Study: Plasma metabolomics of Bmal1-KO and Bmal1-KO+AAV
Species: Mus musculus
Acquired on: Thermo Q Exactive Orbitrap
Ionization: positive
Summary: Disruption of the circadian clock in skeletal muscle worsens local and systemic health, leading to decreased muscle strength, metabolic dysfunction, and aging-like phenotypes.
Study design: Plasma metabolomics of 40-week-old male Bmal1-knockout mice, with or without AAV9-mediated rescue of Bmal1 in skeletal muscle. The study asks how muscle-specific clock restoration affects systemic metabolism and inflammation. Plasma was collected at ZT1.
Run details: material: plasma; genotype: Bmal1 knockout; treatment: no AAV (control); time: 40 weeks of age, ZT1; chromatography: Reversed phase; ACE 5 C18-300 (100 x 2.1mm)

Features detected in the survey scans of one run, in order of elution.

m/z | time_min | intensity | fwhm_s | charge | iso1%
439.177 | 1.93 | 3.3e5 | 3 | 1 | 21
109.029 | 1.93 | 1.6e5 | 3 | - | -
190.143 | 1.93 | 1.4e5 | 3 | - | -
85.029 | 1.94 | 4.3e5 | 7 | 1 | 5
247.057 | 1.94 | 2.1e5 | 3 | 1 | 12
145.049 | 1.94 | 4.9e5 | 4 | 1 | 8
127.039 | 1.94 | 3.9e5 | 5 | 1 | 7
338.143 | 1.94 | 1.9e5 | 2 | 1 | 14
360.125 | 1.94 | 1.6e5 | 2 | 1 | 17
229.974 | 1.94 | 1.6e5 | 3 | - | -
84.045 | 1.95 | 5.0e5 | 4 | 1 | 5
259.091 | 1.95 | 5.0e5 | 2 | 1 | 11
110.009 | 1.95 | 3.4e5 | 49 | - | -
163.060 | 1.95 | 1.9e5 | 5 | - | -
180.086 | 1.95 | 1.4e5 | 3 | - | -
209.101 | 1.95 | 1.3e5 | 3 | - | -
226.128 | 1.95 | 6.1e5 | 3 | 1 | 10
125.986 | 1.95 | 5.7e5 | 46 | - | -
298.077 | 1.95 | 3.0e5 | 2 | 1 | 14
377.129 | 1.95 | 2.8e5 | 2 | 1 | 14
155.045 | 1.95 | 1.7e5 | 3 | - | -
110.060 | 1.95 | 1.3e5 | 3 | - | -
390.981 | 1.96 | 1.5e5 | 3 | - | -
122.060 | 1.96 | 1.2e5 | 4 | - | -
315.079 | 1.96 | 3.2e5 | 4 | - | -
252.987 | 1.96 | 2.4e5 | 4 | - | -
170.032 | 1.97 | 8.4e5 | 4 | - | -
270.998 | 1.97 | 1.9e5 | 5 | - | -
375.010 | 1.97 | 1.2e5 | 3 | - | -
141.041 | 1.97 | 1.2e5 | 4 | - | -
142.024 | 1.98 | 9.1e5 | 4 | 1 | 4
312.110 | 1.98 | 2.7e5 | 5 | 1 | 13
157.083 | 1.98 | 2.1e5 | 44 | - | -
139.075 | 1.98 | 1.8e5 | 5 | - | -
267.951 | 1.98 | 1.6e5 | 4 | - | -
359.045 | 1.98 | 1.3e5 | 3 | - | -
207.012 | 1.98 | 1.8e5 | 3 | - | -
268.959 | 1.98 | 1.6e5 | 4 | - | -
375.039 | 1.98 | 1.1e5 | 3 | - | -
290.134 | 2.00 | 2.8e5 | 3 | - | -
100.076 | 2.02 | 1.1e5 | 6 | - | -
215.015 | 2.02 | 8.1e5 | 4 | - | -
129.018 | 2.03 | 8.9e5 | 4 | 1 | 5
147.028 | 2.03 | 3.8e5 | 4 | 1 | 5
175.023 | 2.03 | 2.4e5 | 4 | - | -
210.060 | 2.03 | 2.1e5 | 4 | - | -
139.002 | 2.03 | 1.8e5 | 4 | - | -
157.013 | 2.03 | 1.9e5 | 4 | - | -
154.047 | 2.04 | 7.2e5 | 5 | 1 | 6
145.512 | 2.04 | 1.2e5 | 4 | - | -
114.055 | 2.04 | 6.0e5 | 4 | 1 | 6
132.065 | 2.04 | 5.7e5 | 6 | - | -
171.992 | 2.05 | 1.0e5 | 44 | - | -
147.076 | 2.06 | 1.4e5 | 3 | - | -
169.058 | 2.06 | 1.3e5 | 3 | - | -
175.003 | 2.07 | 8.3e5 | 3 | 1 | 3
135.011 | 2.07 | 5.3e5 | 3 | - | -
153.021 | 2.07 | 1.9e5 | 3 | - | -
175.107 | 2.07 | 1.6e5 | 3 | - | -
170.048 | 2.07 | 1.1e5 | 3 | - | -
190.118 | 2.08 | 2.5e5 | 3 | - | -
247.128 | 2.08 | 1.1e5 | 4 | - | -
83.022 | 2.10 | 2.1e5 | 18 | - | -
151.035 | 2.10 | 1.2e5 | 43 | - | -
125.002 | 2.12 | 1.6e5 | 17 | - | -
128.951 | 2.12 | 3.3e5 | 53 | - | -
200.972 | 2.12 | 1.7e5 | 46 | - | -
172.977 | 2.12 | 1.1e5 | 50 | - | -
88.024 | 2.12 | 9.7e5 | 17 | - | -
128.019 | 2.12 | 9.3e5 | 46 | - | -
148.977 | 2.12 | 5.2e5 | 42 | - | -
99.531 | 2.12 | 5.1e5 | 43 | - | -
148.018 | 2.12 | 1.4e5 | 43 | - | -
257.146 | 2.12 | 1.2e5 | 7 | - | -
156.042 | 2.13 | 5.8e5 | 17 | 1 | 7
231.097 | 2.13 | 3.6e5 | 5 | 1 | 10
247.139 | 2.13 | 1.9e5 | 4 | 1 | 9
118.123 | 2.13 | 1.1e5 | 12 | - | -
128.070 | 2.14 | 4.7e5 | 4 | - | -
109.076 | 2.14 | 1.2e5 | 4 | - | -
109.521 | 2.14 | 1.1e5 | 4 | - | -
186.956 | 2.15 | 2.5e5 | 44 | - | -
197.984 | 2.15 | 1.0e5 | 4 | - | -
125.021 | 2.15 | 3.9e5 | 4 | - | -
139.982 | 2.16 | 2.7e5 | 43 | - | -
216.050 | 2.17 | 1.2e5 | 5 | - | -
143.996 | 2.18 | 2.8e5 | 42 | - | -
105.003 | 2.18 | 1.8e5 | 18 | - | -
102.970 | 2.18 | 1.7e5 | 40 | - | -
97.008 | 2.18 | 1.6e5 | 42 | - | -
166.086 | 2.19 | 2.0e5 | 3 | 1 | 10
176.971 | 2.19 | 3.2e5 | 41 | - | -
84.960 | 2.19 | 2.5e5 | 43 | - | -
286.139 | 2.19 | 1.8e5 | 3 | 1 | 15
130.086 | 2.22 | 1.4e5 | 4 | - | -
167.074 | 2.22 | 2.3e5 | 3 | - | -
189.055 | 2.23 | 2.7e5 | 4 | - | -
191.040 | 2.25 | 2.4e5 | 5 | - | -
207.017 | 2.25 | 1.1e5 | 5 | - | -
221.981 | 2.25 | 3.6e5 | 5 | - | -
189.006 | 2.25 | 3.1e5 | 7 | - | -
193.028 | 2.25 | 3.1e5 | 5 | - | -
113.031 | 2.25 | 1.6e5 | 6 | - | -
206.979 | 2.25 | 1.4e5 | 5 | - | -
165.033 | 2.25 | 1.2e5 | 5 | - | -
221.023 | 2.25 | 1.2e5 | 5 | - | -
161.012 | 2.25 | 1.4e5 | 4 | - | -
264.037 | 2.25 | 1.4e5 | 3 | - | -
365.142 | 2.26 | 2.3e5 | 3 | 1 | 19
249.081 | 2.26 | 1.9e5 | 3 | - | -
122.036 | 2.26 | 1.1e5 | 5 | - | -
144.541 | 2.26 | 1.1e5 | 4 | - | -
187.045 | 2.26 | 1.0e5 | 3 | - | -
226.081 | 2.26 | 6.2e5 | 3 | 1 | 10
218.995 | 2.26 | 2.8e5 | 4 | - | -
217.987 | 2.26 | 2.6e5 | 4 | - | -
293.053 | 2.26 | 2.0e5 | 4 | - | -
253.065 | 2.26 | 1.9e5 | 3 | - | -
277.076 | 2.26 | 1.8e5 | 3 | 1 | 20
263.020 | 2.27 | 8.9e5 | 3 | 1 | 11
366.059 | 2.27 | 5.8e5 | 3 | - | -
247.048 | 2.27 | 5.0e5 | 4 | 1 | 8
337.105 | 2.27 | 3.8e5 | 3 | 1 | 15
133.535 | 2.27 | 3.1e5 | 3 | - | -
110.528 | 2.27 | 2.7e5 | 4 | - | -
125.045 | 2.27 | 2.2e5 | 3 | - | -
248.063 | 2.27 | 2.2e5 | 4 | 1 | 12
143.001 | 2.27 | 2.1e5 | 4 | - | -
357.065 | 2.27 | 1.6e5 | 3 | 1 | 23
124.028 | 2.27 | 8.7e5 | 3 | - | -
351.095 | 2.27 | 7.4e5 | 3 | - | -
335.117 | 2.27 | 5.5e5 | 3 | 1 | 25
367.067 | 2.27 | 3.7e5 | 3 | 1 | 16
167.046 | 2.27 | 2.6e5 | 3 | 1 | 18
265.059 | 2.27 | 1.6e5 | 3 | - | -
142.038 | 2.27 | 1.1e5 | 3 | - | -
90.015 | 2.27 | 1.0e5 | 4 | - | -
243.083 | 2.27 | 2.2e5 | 4 | 1 | 14
164.992 | 2.27 | 1.1e5 | 4 | - | -
150.021 | 2.27 | 1.0e5 | 4 | - | -
275.047 | 2.28 | 3.7e5 | 4 | - | -
99.021 | 2.28 | 2.6e5 | 3 | - | -
203.022 | 2.28 | 1.1e5 | 4 | - | -
101.523 | 2.28 | 1.0e5 | 5 | - | -
244.997 | 2.28 | 1.9e5 | 6 | 1 | 14
186.112 | 2.28 | 1.2e5 | 3 | - | -
134.027 | 2.29 | 4.2e5 | 3 | - | -
173.029 | 2.29 | 3.5e5 | 6 | 1 | 18
182.030 | 2.29 | 3.4e5 | 3 | - | -
314.122 | 2.29 | 3.9e5 | 4 | 1 | 14
257.146 | 2.30 | 2.5e5 | 10 | - | -
302.094 | 2.30 | 1.4e5 | 1 | - | -
203.971 | 2.30 | 3.5e5 | 6 | - | -
176.065 | 2.31 | 7.7e5 | 4 | - | -
329.142 | 2.31 | 1.2e5 | 2 | - | -
71.050 | 2.32 | 1.4e5 | 84 | - | -
75.032 | 2.32 | 1.2e5 | 2 | - | -
285.178 | 2.32 | 1.9e5 | 3 | - | -
135.080 | 2.32 | 1.4e5 | 85 | - | -
97.065 | 2.32 | 1.1e5 | 4 | - | -
251.083 | 2.33 | 1.7e5 | 4 | - | -
263.196 | 2.33 | 1.6e5 | 3 | - | -
170.058 | 2.33 | 1.7e5 | 2 | - | -
83.086 | 2.33 | 1.2e5 | 17 | - | -
216.054 | 2.33 | 1.0e5 | 3 | - | -
87.094 | 2.33 | 2.5e5 | 4 | - | -
81.521 | 2.33 | 1.1e5 | 2 | - | -
367.157 | 2.34 | 7.2e5 | 5 | 1 | 20
477.169 | 2.34 | 6.3e5 | 3 | 1 | 20
266.053 | 2.34 | 5.6e5 | 5 | - | -
139.039 | 2.34 | 1.6e5 | 65 | - | -
90.526 | 2.34 | 6.3e5 | 3 | - | -
212.052 | 2.35 | 2.0e5 | 4 | - | -
190.070 | 2.35 | 4.7e5 | 4 | - | -
228.097 | 2.35 | 3.6e5 | 5 | - | -
218.113 | 2.35 | 2.4e5 | 4 | - | -
129.127 | 2.35 | 2.2e5 | 97 | - | -
106.992 | 2.35 | 1.9e5 | 7 | - | -
172.060 | 2.35 | 1.5e5 | 2 | - | -
145.049 | 2.35 | 1.1e5 | 16 | - | -
130.050 | 2.36 | 2.5e5 | 5 | - | -
240.095 | 2.36 | 1.5e5 | 5 | - | -
135.110 | 2.36 | 1.0e5 | 4 | - | -
116.071 | 2.36 | 7.3e5 | 4 | 1 | 7
201.086 | 2.36 | 2.2e5 | 4 | - | -
90.055 | 2.37 | 4.0e5 | 2 | - | -
70.013 | 2.37 | 2.5e5 | 2 | - | -
138.052 | 2.37 | 1.7e5 | 3 | - | -
190.118 | 2.38 | 5.5e5 | 4 | 1 | 9
176.029 | 2.38 | 1.2e5 | 4 | - | -
114.055 | 2.38 | 2.1e5 | 4 | - | -
171.062 | 2.39 | 1.4e5 | 3 | - | -
132.066 | 2.39 | 8.9e5 | 4 | 1 | 6
149.018 | 2.39 | 3.6e5 | 3 | - | -
145.041 | 2.40 | 2.1e5 | 3 | - | -
99.034 | 2.40 | 1.1e5 | 3 | - | -
166.017 | 2.40 | 1.1e5 | 3 | - | -
262.013 | 2.40 | 1.0e5 | 3 | - | -
293.055 | 2.40 | 1.0e5 | 2 | - | -
105.049 | 2.40 | 8.9e5 | 3 | 1 | 5
